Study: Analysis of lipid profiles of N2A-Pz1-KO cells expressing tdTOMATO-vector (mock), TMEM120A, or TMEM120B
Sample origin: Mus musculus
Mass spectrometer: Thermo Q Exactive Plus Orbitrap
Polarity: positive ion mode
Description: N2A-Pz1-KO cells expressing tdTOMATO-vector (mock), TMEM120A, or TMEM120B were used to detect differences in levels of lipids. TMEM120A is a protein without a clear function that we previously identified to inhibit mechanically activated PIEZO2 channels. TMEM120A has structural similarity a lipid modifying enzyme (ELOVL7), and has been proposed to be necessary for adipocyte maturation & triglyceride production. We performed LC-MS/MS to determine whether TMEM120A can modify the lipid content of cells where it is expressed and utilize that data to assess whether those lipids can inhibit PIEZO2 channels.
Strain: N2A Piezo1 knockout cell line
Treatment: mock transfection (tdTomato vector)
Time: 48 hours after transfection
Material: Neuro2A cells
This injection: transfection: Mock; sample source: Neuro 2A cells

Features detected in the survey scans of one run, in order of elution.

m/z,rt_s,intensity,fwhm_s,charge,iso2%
601.4387,598,1.5e5,10,2,-
390.3359,599,1.7e5,25,-,-
401.3732,599,1.3e5,11,-,-
352.2533,599,1.0e5,15,-,-
492.3312,599,8.0e4,10,-,-
317.2470,600,8.7e4,14,-,-
668.4490,600,1.4e5,12,1,-
311.3051,600,1.1e5,11,-,-
579.4256,601,1.4e5,9,2,-
818.6188,601,1.3e5,10,1,-
676.4536,601,1.3e5,22,-,-
512.2918,602,2.7e5,16,-,-
652.4542,602,1.2e5,10,1,-
683.4678,602,1.1e5,21,-,-
428.1980,602,9.8e4,17,-,-
420.3313,602,1.9e5,22,1,-
318.2189,602,1.2e5,11,-,-
367.3678,602,9.9e4,11,1,-
325.3208,603,5.8e5,11,1,-
498.2764,603,2.7e5,17,-,-
420.4041,603,1.4e5,16,1,-
350.3259,603,4.0e5,15,1,-
583.4156,603,2.6e5,12,1,-
604.3941,603,1.6e5,11,-,-
340.3933,603,7.8e4,12,-,-
333.2993,604,1.5e5,16,1,-
558.3526,604,1.4e5,11,-,-
557.4126,604,1.4e5,8,2,-
412.1747,604,8.9e4,18,-,-
775.5960,604,8.2e4,8,-,-
454.3885,605,1.2e5,13,-,-
333.2393,605,1.0e5,20,-,-
337.2707,606,1.7e5,8,1,-
550.2875,606,2.3e5,13,1,-
535.3997,606,1.5e5,9,2,-
681.3599,606,8.4e4,11,-,-
774.5926,607,1.8e5,10,-,-
339.2501,607,1.5e5,11,-,-
317.2682,607,1.3e5,11,-,-
513.2951,607,9.6e4,16,-,-
464.3132,607,1.1e5,11,1,-
488.3107,608,9.8e4,14,-,-
315.2525,608,8.8e4,16,-,-
411.1714,609,3.3e5,16,-,-
405.3205,609,1.2e5,12,-,-
499.2797,609,1.0e5,15,-,-
467.3321,609,1.8e5,12,-,-
730.5664,610,2.3e5,11,1,11
334.2946,610,9.3e4,17,-,-
301.2925,610,8.5e4,11,-,-
425.3020,610,2.0e5,16,-,-
697.3373,610,1.4e5,11,1,-
674.4616,610,9.7e4,9,-,-
699.3703,610,7.6e4,12,-,-
466.3287,611,6.6e5,12,-,-
697.3617,611,2.1e5,10,1,-
710.3935,611,2.1e5,11,1,-
675.2602,611,1.4e5,10,1,-
513.3865,611,1.3e5,7,-,-
300.2892,611,2.0e5,12,-,-
322.2709,611,1.2e5,11,1,-
425.2655,611,1.2e5,10,-,-
696.3777,611,8.3e4,8,-,-
1008.7394,611,7.7e4,7,1,-
420.3102,612,1.9e5,10,-,-
668.3467,612,1.5e5,11,-,-
319.2627,612,1.1e5,13,-,-
596.3552,612,9.0e4,11,1,-
680.4487,612,2.4e5,12,-,-
740.4313,612,2.2e5,12,-,-
401.2656,613,4.4e5,12,1,-
309.2754,613,1.0e5,9,1,-
396.3103,614,5.8e5,11,1,-
377.2656,614,2.0e5,13,1,-
311.2548,614,1.6e5,11,-,-
686.5402,615,3.1e5,11,1,-
379.2837,615,2.3e5,12,-,-
427.3889,615,2.4e5,12,1,-
636.4590,615,8.9e4,15,1,-
491.3737,615,8.8e4,13,2,-
681.4522,615,8.5e4,14,-,-
306.2997,616,1.6e5,16,-,-
557.3425,616,1.4e5,15,-,-
337.2729,616,1.4e5,10,-,-
411.3074,616,1.3e5,16,-,-
406.3521,616,8.9e4,17,-,-
335.2571,616,8.2e4,8,-,-
496.3757,616,3.0e5,12,1,-
358.3310,616,9.1e4,16,-,-
372.3102,617,2.0e5,17,-,-
347.2939,617,1.3e5,11,-,-
554.3439,617,1.3e5,11,1,-
604.3107,617,8.3e4,10,-,-
556.3390,617,3.6e5,19,-,-
628.3552,617,1.5e5,11,1,-
640.4538,617,1.1e5,10,-,-
920.6869,617,9.4e4,11,1,-
389.2655,617,8.1e4,11,-,-
424.3778,618,7.4e4,11,-,-
307.2263,618,3.2e5,11,-,-
562.3262,618,1.5e5,11,1,-
466.4250,618,1.2e5,10,-,-
355.2836,618,9.7e4,17,-,-
469.3604,619,9.2e4,8,-,-
574.3859,619,1.6e5,19,1,29
631.3296,619,1.3e5,13,1,-
642.5142,620,4.5e5,11,1,9
566.3444,620,1.0e5,12,-,-
301.3208,620,1.6e5,11,1,-
371.3990,620,1.1e5,13,1,-
662.4016,620,1.0e5,12,1,-
316.2954,620,7.7e4,10,-,-
305.2472,621,2.0e5,15,1,-
400.3780,621,1.3e5,17,-,-
335.2550,621,8.9e4,8,-,-
357.3833,622,1.6e5,11,-,-
798.5117,622,1.3e5,26,1,-
694.4644,622,1.7e5,13,1,-
330.2997,623,1.8e5,17,1,-
876.6605,623,1.1e5,11,1,-
791.5594,623,7.4e4,11,2,-
478.4464,623,1.1e5,12,-,-
706.4646,623,8.0e4,11,1,-
682.4645,624,2.9e5,32,-,-
650.4383,624,1.5e5,10,1,-
391.3410,624,7.7e4,10,-,-
408.3677,625,4.8e5,17,1,-
526.2873,625,1.6e5,12,1,-
769.5460,625,1.1e5,9,2,-
708.4801,625,1.1e5,30,-,-
598.4881,625,5.1e5,11,1,-
580.3602,625,2.0e5,17,-,-
344.2614,625,8.0e4,12,-,-
718.4620,626,3.3e5,9,1,-
326.3048,626,2.4e5,12,1,-
554.3210,626,2.2e5,10,1,-
664.4538,626,1.7e5,15,1,-
321.2423,626,2.8e5,9,-,-
367.3202,627,1.4e5,17,-,-
832.6345,627,1.2e5,10,1,-
427.2815,627,9.6e4,12,1,-
520.3396,628,1.3e5,22,1,-
435.3464,628,9.8e4,13,-,-
422.3260,628,1.3e5,11,1,-
348.2863,628,7.5e4,10,-,-
422.3470,629,1.9e5,15,1,-
747.5331,629,1.4e5,10,2,-
323.2550,629,8.1e4,12,-,-
332.3153,630,1.2e5,13,1,-
427.3025,630,3.2e5,12,1,-
725.5199,631,1.9e5,10,2,-
487.3599,631,5.1e5,11,1,-
465.3781,631,1.8e5,10,1,-
788.6081,631,1.6e5,11,1,16
405.3205,631,1.4e5,11,1,-
621.3096,631,1.1e5,11,1,-
554.4619,632,5.0e5,12,1,6
482.4045,632,1.8e5,12,-,-
434.4199,632,1.0e5,17,-,-
320.2580,633,4.2e5,10,-,-
431.2617,633,8.2e4,95,-,-
353.2293,633,3.3e5,26,1,-
374.3068,633,1.2e5,12,1,72
703.5068,634,2.8e5,9,2,-
376.3416,634,2.4e5,12,1,-
369.2396,634,1.9e5,10,1,-
327.3365,634,4.7e5,13,1,-
301.2133,634,2.2e5,12,1,-
325.2133,634,1.7e5,10,1,-
379.2619,634,1.6e5,11,-,-
321.2417,634,1.1e5,4,-,-
321.2613,634,9.2e4,10,-,-
323.1952,634,8.7e4,12,-,-
315.2890,635,1.7e5,17,-,-
628.1941,635,1.0e5,10,1,-
397.2725,635,8.2e4,8,-,-
347.3151,635,8.1e4,10,-,-
683.5424,635,7.8e4,7,1,-
552.3031,636,3.5e5,17,1,-
337.2706,636,2.3e5,18,-,-
744.5821,636,1.8e5,11,1,-
744.4777,636,1.3e5,15,1,-
690.4693,636,1.1e5,27,-,-
681.4937,637,3.5e5,9,2,-
313.3208,637,8.2e4,12,-,-
510.4354,638,5.4e5,11,1,6
369.3834,638,8.4e4,12,-,-
678.4695,638,2.0e5,17,1,-
342.3113,638,8.1e4,11,-,-
558.3547,639,2.3e5,14,1,-
654.3679,639,9.9e4,11,1,-
738.4613,639,8.8e4,10,1,-
659.4807,639,3.8e5,9,2,-
511.3479,639,8.0e4,15,-,-
313.2191,640,1.1e5,9,1,-
314.3048,641,2.0e5,12,1,-
700.5560,641,2.0e5,10,1,11
321.2785,641,9.3e4,11,-,-
637.4676,642,3.7e5,10,2,-
401.3408,642,1.1e5,22,-,-
